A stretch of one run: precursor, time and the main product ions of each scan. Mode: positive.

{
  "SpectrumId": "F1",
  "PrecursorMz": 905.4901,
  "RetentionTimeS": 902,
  "mz_array": [332.1860,244.1330,233.1375,232.1332,205.1418,204.1388,173.0965,135.1002,134.0969],
  "intensity_array": [9.1,4.7,5.3,52.3,6.4,47.1,3.0,8.3,100.0]
}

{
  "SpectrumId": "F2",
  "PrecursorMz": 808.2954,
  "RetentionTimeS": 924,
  "mz_array": [359.1410,325.1807,321.0841,319.0858,230.0837,229.0803,228.0866,227.0834,173.0963,136.0841,135.0809,86.0609,73.0294],
  "intensity_array": [3.5,2.1,2.1,2.2,3.2,36.9,16.2,100.0,8.1,4.4,46.0,2.4,2.3]
}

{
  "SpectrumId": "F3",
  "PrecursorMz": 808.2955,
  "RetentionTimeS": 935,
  "mz_array": [605.2249,359.1415,321.0830,319.0887,230.0840,229.0804,228.0870,227.0835,173.0965,136.0842,135.0809],
  "intensity_array": [2.0,2.1,3.4,3.0,3.3,36.2,17.3,100.0,9.6,5.9,54.5]
}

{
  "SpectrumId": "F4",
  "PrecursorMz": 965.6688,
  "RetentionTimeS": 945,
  "mz_array": [503.3208,502.3222,501.3187,459.3099,442.3008,441.2977,227.0835,135.0809,117.0547],
  "intensity_array": [4.6,33.2,100.0,2.1,12.8,41.8,4.3,5.7,3.2]
}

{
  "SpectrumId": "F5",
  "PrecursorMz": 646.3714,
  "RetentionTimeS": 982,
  "mz_array": [560.3622,559.3591,558.3558,470.3637,100.1129,89.0606,87.0450],
  "intensity_array": [5.5,40.8,100.0,2.2,11.9,2.4,2.1]
}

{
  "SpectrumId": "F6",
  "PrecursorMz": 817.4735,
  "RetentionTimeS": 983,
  "mz_array": [332.1857,309.2786,244.1336,233.1366,232.1333,205.1422,204.1388,185.0774,184.0737,135.1003,134.0969,120.9667,89.0605,86.0972],
  "intensity_array": [9.3,5.7,6.1,7.0,50.4,5.8,45.5,3.9,66.7,8.6,100.0,2.9,4.3,3.2]
}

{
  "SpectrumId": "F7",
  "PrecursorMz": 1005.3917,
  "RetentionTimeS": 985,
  "mz_array": [1005.3909,1003.3925,970.4157,969.4149,968.4180,967.4152,932.4379,931.4396,230.0832,229.0804,227.0830,173.0973,136.0844,135.0810],
  "intensity_array": [100.0,44.8,14.7,28.9,34.9,28.6,9.2,8.7,8.9,25.7,8.8,4.5,7.3,28.1]
}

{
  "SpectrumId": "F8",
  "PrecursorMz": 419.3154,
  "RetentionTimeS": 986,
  "mz_array": [377.2614,376.2597,253.1583,171.1382,167.0342,150.0269,149.0235,119.0860,86.1054,85.1020,72.0899,71.0866,69.0708,57.0710],
  "intensity_array": [2.6,23.6,2.8,3.1,4.3,7.7,100.0,2.7,3.4,47.0,4.7,88.1,2.9,29.1]
}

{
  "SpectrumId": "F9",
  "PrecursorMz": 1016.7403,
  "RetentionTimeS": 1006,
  "mz_array": [486.3291,485.3255,443.3525,426.3457,425.3415,415.3202,399.3168,398.3136,397.3103,338.2560,337.2528,319.2422,227.1430,213.1637],
  "intensity_array": [4.8,11.8,2.8,2.9,9.4,9.2,2.2,25.8,100.0,5.1,21.7,6.6,4.2,2.5]
}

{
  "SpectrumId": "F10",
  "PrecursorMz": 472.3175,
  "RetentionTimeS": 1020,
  "mz_array": [291.1896,290.1865,219.1002,218.0927],
  "intensity_array": [18.5,100.0,14.4,15.2]
}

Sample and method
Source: Fusarium fujikuroi
Instrument: Q Exactive
Material: culture extract
Treatment: unconditioned medium control
Medium: high-nitrogen ICI medium (60 mM NH4NO3)
Study: Fusarium
Keywords: Co-Culture 10% ICI 100% ICI
Accession: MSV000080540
